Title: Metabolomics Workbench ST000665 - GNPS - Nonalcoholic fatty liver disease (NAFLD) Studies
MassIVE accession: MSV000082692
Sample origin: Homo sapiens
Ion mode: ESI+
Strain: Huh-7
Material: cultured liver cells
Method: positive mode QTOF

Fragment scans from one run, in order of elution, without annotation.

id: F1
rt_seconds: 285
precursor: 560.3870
mzs: [88.0763,195.0340,249.0693,305.1250,305.1375,313.2722,361.1926,417.2508,473.3167,525.4095,543.3510,558.5744,560.3841]
intensities: [13,3,1,2,1,2,22,24,44,2,3,1,100]

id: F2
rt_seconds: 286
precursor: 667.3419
mzs: [116.9678,195.0355,621.2974,622.3096,667.3519]
intensities: [7,90,3,26,100]

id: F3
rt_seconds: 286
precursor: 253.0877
mzs: [59.0628,88.9370,114.9525,116.9685,134.9784,152.9878,195.0362,253.0915]
intensities: [41,3,2,71,5,3,100,9]

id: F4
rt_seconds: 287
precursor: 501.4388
mzs: [59.0631,354.9708,441.2959,501.4460]
intensities: [56,11,2,100]

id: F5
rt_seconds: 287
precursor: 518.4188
mzs: [55.0568,83.0879,100.1119,193.0898,249.0698,305.1244,324.3736,360.3142,361.1939,417.2538,473.3176,518.4207]
intensities: [2,6,42,5,8,12,3,6,82,55,100,49]

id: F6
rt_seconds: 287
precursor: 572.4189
mzs: [55.0573,83.0883,100.1124,249.0628,284.3278,285.2614,305.1226,361.1931,383.3267,417.2534,473.3133,473.3421,512.0443,572.4235]
intensities: [1,1,16,1,2,1,3,9,1,11,15,4,2,100]

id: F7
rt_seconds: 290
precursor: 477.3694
mzs: [59.0619,116.9671,139.1244,177.1260,195.0318,416.9889,477.3695]
intensities: [62,2,8,4,3,4,100]

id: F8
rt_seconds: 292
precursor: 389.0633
mzs: [116.9682,134.9780,195.0359,329.0058,371.0547]
intensities: [35,4,100,2,19]

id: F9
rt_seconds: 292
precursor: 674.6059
mzs: [184.0728,185.0810,196.0377,284.3301,545.4531,674.5993]
intensities: [8,2,2,100,13,15]

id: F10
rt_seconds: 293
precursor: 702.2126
mzs: [73.0477,147.0670,184.0721,207.0321,221.0882,223.0629,266.9976,268.9806,281.0496,284.3315,297.0916,299.0595,315.0951,324.9761,341.0168,355.0698,359.0279,371.1018,415.0415,429.0888,445.1194,463.1327,519.1281,651.1325,651.1631,667.1935,702.2134]
intensities: [3,4,3,5,4,14,16,4,23,27,9,2,3,2,36,70,5,64,3,39,43,2,4,3,9,14,100]

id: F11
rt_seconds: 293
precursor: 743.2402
mzs: [59.0618,584.4611,584.4838,683.5182,724.4829,743.2419]
intensities: [25,9,4,7,9,100]

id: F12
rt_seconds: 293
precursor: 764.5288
mzs: [117.0702,184.0694,201.1641,269.2272,284.3519,309.2406,310.2429,311.2526,339.2908,340.2975,341.2976,354.2742,573.4843,574.4977,575.4921,579.5247,579.5450,579.5683,623.5001,623.5204,746.4694,746.5176,747.5095,764.5239]
intensities: [1,6,1,1,1,6,6,3,23,10,2,2,13,5,41,3,1,5,28,21,6,6,6,100]

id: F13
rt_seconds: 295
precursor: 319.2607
mzs: [83.0606,125.1168,198.9760,259.0670,319.2635]
intensities: [2,7,8,17,100]

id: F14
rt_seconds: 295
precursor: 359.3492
mzs: [107.0741,136.9366,167.0825,217.0269,238.9963,298.9653,342.0981,342.1239]
intensities: [5,15,6,19,12,3,100,4]

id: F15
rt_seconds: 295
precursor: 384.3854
mzs: [59.0621,81.0715,88.0747,260.9149,282.3095,285.0309,288.9343,296.3296,298.3026,336.3597,342.3364,348.3640,366.3722,367.2704,367.3503,384.3831]
intensities: [23,5,3,2,6,6,8,3,2,13,8,12,100,8,3,64]

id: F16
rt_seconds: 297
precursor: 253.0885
mzs: [59.0629,114.9524,116.9684,134.9791,152.9883,195.0361,253.0886]
intensities: [43,4,81,8,3,100,11]

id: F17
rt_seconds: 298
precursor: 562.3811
mzs: [116.9668,195.0365,279.0945,284.3293,368.3519,368.3834,504.4081]
intensities: [9,100,38,37,32,7,3]

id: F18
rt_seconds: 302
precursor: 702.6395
mzs: [124.9998,184.0727,284.3318,355.0584,371.0964,573.4772,700.2705,702.6346]
intensities: [3,100,74,3,4,3,3,5]

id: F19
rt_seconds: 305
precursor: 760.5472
mzs: [184.0730,496.3466,575.5112,601.5203,619.5007,619.5335,742.5338,758.1392]
intensities: [100,2,4,47,2,7,70,3]

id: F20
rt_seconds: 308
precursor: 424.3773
mzs: [59.0630,71.0493,99.0427,126.0905,133.0845,149.0217,151.1028,153.0072,167.0271,195.0352,219.8803,230.2454,239.1308,239.1511,282.3171,298.3128,303.0980,322.3123,325.2907,325.3149,326.3411,351.3484,366.3737,406.3571,407.1527,407.3355,407.3912,424.3776]
intensities: [6,2,9,1,4,4,2,1,3,2,3,4,1,9,14,10,2,3,1,2,8,4,1,3,2,14,5,100]

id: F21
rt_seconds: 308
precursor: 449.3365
mzs: [59.0625,116.9686,170.9069,195.0308,195.0435,254.9982,262.8266,262.8374,273.0060,328.9908,330.9366,350.3467,368.3398,372.9802,379.3755,388.9734,431.0066,449.3411]
intensities: [71,16,4,9,4,21,4,2,1,2,3,3,2,4,8,2,3,100]

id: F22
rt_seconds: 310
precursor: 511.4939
mzs: [59.0634,390.9710,453.4385,467.2371,476.4202,511.4940]
intensities: [19,22,2,2,4,100]

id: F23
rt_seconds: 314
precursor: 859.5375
mzs: [184.0717,313.2697,339.2923,385.2836,503.2023,599.5004,599.5285,623.5029,625.5158,638.4346,638.4689,674.5250,697.5199,712.4339,735.4709,753.4585,753.5027,795.5090,796.4128,796.5016,797.5078,799.4423,799.4727,800.5596,801.5795,828.4445,842.5389,859.5359]
intensities: [10,9,5,2,2,58,12,13,4,5,4,5,23,6,3,3,7,6,3,3,4,3,7,2,19,3,5,100]

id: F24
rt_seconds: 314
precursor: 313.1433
mzs: [59.0659,91.0546,118.0893,119.0840,119.0934,149.0223,181.0937,205.0892,217.0247,239.0753,277.2185,295.0814]
intensities: [15,74,15,5,14,100,8,23,9,5,2,15]

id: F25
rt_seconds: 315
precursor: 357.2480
mzs: [59.0619,86.0940,104.1093,118.9223,136.9268,162.9439,195.0403,214.9464,222.0287,236.2381,237.0175,264.2693,284.3290,313.3558,339.3448,339.3864,340.3496,348.2447]
intensities: [17,16,9,38,5,58,12,13,26,13,27,29,44,31,12,77,24,100]

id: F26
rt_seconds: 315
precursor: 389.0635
mzs: [116.9682,134.9783,195.0360,371.0540,389.0660]
intensities: [30,4,100,20,7]

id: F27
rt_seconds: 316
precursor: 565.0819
mzs: [116.9671,195.0359,268.9539,310.9936,329.0063,353.0421,371.0542,371.3670,565.0779]
intensities: [3,28,2,4,10,3,100,2,9]

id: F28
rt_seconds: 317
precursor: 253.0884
mzs: [59.0633,88.9386,114.9519,116.9681,134.9783,152.9894,195.0372,253.0918]
intensities: [44,3,3,64,6,3,100,9]

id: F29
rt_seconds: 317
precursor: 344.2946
mzs: [152.0607,153.0702,215.0266,228.0971,233.0381,251.0402,312.2323,313.2404,314.2497,327.0092,327.0781,327.1982,328.2638,329.2737,344.2939]
intensities: [1,2,3,1,1,1,1,1,3,1,38,2,11,3,100]

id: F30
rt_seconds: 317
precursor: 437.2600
mzs: [59.0624,88.0796,100.1101,149.0246,150.0228,195.0347,201.0426,256.9628,397.7351,437.2614]
intensities: [71,2,2,36,13,10,5,39,15,100]

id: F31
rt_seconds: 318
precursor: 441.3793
mzs: [59.0619,100.1136,153.0072,172.9487,195.0391,284.2955,298.9529,321.2086,354.3795,364.1964,381.0043,383.3131,441.3820]
intensities: [67,28,11,24,8,6,6,23,24,7,18,83,100]

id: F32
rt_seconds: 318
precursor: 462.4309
mzs: [59.0664,81.0725,95.0852,107.0833,121.0993,123.1238,131.0866,133.0988,147.0615,147.1146,149.0243,149.1346,151.1496,163.1469,167.1497,177.1679,191.1780,217.2008,277.2577,325.0444,341.0139,345.3178,427.3907,429.0887,445.1311,445.1653,445.3157,462.4353]
intensities: [7,10,13,9,27,19,3,17,4,21,4,4,14,7,15,12,4,4,19,5,72,5,63,30,31,18,31,100]

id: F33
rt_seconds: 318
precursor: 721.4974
mzs: [184.0747,185.0689,237.2189,313.2797,467.3714,549.4610,549.4846,721.4959]
intensities: [24,3,3,5,9,3,100,87]

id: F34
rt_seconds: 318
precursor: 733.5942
mzs: [184.0726,185.0731,497.3354,548.4760,574.4832,591.4871,592.4962,675.5419]
intensities: [100,12,6,5,4,4,6,89]

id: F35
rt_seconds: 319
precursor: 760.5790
mzs: [184.0730,339.2905,575.5026,601.5177,702.5072,760.5793]
intensities: [16,3,100,2,5,69]

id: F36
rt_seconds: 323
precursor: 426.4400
mzs: [59.0624,81.0689,100.0893,100.1131,116.1133,125.1330,149.0219,195.0401,284.2924,350.3853,367.3779,368.3853,368.4102,370.3637,391.3942,409.3589,409.3980,426.4352]
intensities: [47,3,3,37,2,2,10,10,6,7,13,54,15,3,10,16,14,100]

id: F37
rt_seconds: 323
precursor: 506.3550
mzs: [116.9683,134.9763,195.0354,237.0824,270.3260,312.3264,405.3042,489.2469,506.3586]
intensities: [15,2,100,4,3,18,2,9,22]

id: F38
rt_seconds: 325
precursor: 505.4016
mzs: [59.0624,116.9683,195.0334,217.0140,311.2315,444.9880,505.3969]
intensities: [100,13,75,9,5,6,71]

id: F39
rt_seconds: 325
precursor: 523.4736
mzs: [59.0646,71.0876,95.0856,100.1133,184.0728,195.0408,211.2022,271.2513,322.3099,403.2158,424.3670,523.4701]
intensities: [4,2,7,8,2,8,2,5,3,7,4,100]

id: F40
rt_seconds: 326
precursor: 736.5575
mzs: [184.0740,309.2393,311.2574,339.2926,549.4871,550.4885,551.4759,551.4946,551.5128,595.4680,678.5023,678.5564]
intensities: [29,2,8,2,3,6,4,7,4,82,100,3]

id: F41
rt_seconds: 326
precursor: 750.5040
mzs: [146.9834,184.0729,217.0164,411.0486,496.3442,545.4541,565.5047,567.4338,691.4230,748.0675,750.4989]
intensities: [1,5,1,1,1,2,2,15,14,1,100]

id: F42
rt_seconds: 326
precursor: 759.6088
mzs: [184.0728,185.0750,371.0500,565.0618,574.4825,575.5268,576.5023,600.5137,618.5156,640.4354,640.4724,699.5327,701.3768,701.5532,741.5210]
intensities: [58,5,4,3,3,2,2,9,8,2,2,19,4,100,6]

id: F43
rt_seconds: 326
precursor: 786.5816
mzs: [184.0726,339.2875,600.4935,601.5151,627.5225,645.5427,701.4833,728.5180,768.5439,786.5864]
intensities: [17,2,1,38,5,5,2,25,6,100]

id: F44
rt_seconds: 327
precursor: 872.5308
mzs: [184.0735,678.5055,700.4819,812.4672]
intensities: [17,100,4,5]

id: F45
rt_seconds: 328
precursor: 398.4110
mzs: [59.0623,282.3153,340.3559,356.3546,377.7541,380.3798,380.4282,381.0061,398.4082]
intensities: [100,3,13,9,2,4,4,2,36]

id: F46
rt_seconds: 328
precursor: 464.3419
mzs: [141.1618,149.0240,195.0343,270.3148,404.3189,407.4073,429.3768,431.0750,446.3711,447.3437,447.3915]
intensities: [4,7,8,100,2,2,8,2,5,15,2]

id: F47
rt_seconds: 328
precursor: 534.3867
mzs: [88.0753,116.9675,195.0360,397.0449,534.3849]
intensities: [3,11,100,2,12]

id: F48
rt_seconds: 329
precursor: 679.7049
mzs: [124.9996,184.0731,185.0766,186.0784,340.3568,549.4886,550.4886,662.4760]
intensities: [3,100,25,6,6,5,98,2]

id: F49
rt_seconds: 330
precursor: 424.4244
mzs: [59.0624,149.0233,195.0324,239.1503,304.2989,322.3101,338.3346,340.3242,364.2589,364.7616,366.3770,407.3200,407.3448,424.4270]
intensities: [100,4,3,5,10,92,4,6,4,2,3,6,3,51]

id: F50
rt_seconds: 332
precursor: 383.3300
mzs: [55.0574,57.0737,83.0871,93.0730,95.0852,97.0639,97.1016,121.1011,135.1159,147.0797,149.1308,159.1157,163.1487,175.1116,211.1550,219.2109,247.2449,310.3240,325.2867,331.3367,339.0150,349.3464,365.3206,366.3742,383.3317]
intensities: [2,2,2,3,2,3,2,2,3,3,2,2,4,2,3,2,4,2,3,5,3,12,2,75,100]

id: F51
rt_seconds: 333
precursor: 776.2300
mzs: [149.0450,184.0724,207.0316,221.0836,223.0633,266.9994,281.0516,297.0815,299.0615,341.0171,355.0691,359.0284,371.1015,389.1080,415.0360,429.0891,445.1201,503.1064,519.1431,587.5004,593.4518,725.1674,741.1932,776.2313]
intensities: [1,3,2,1,7,7,18,7,2,16,52,2,45,3,3,21,22,15,5,2,2,1,16,100]
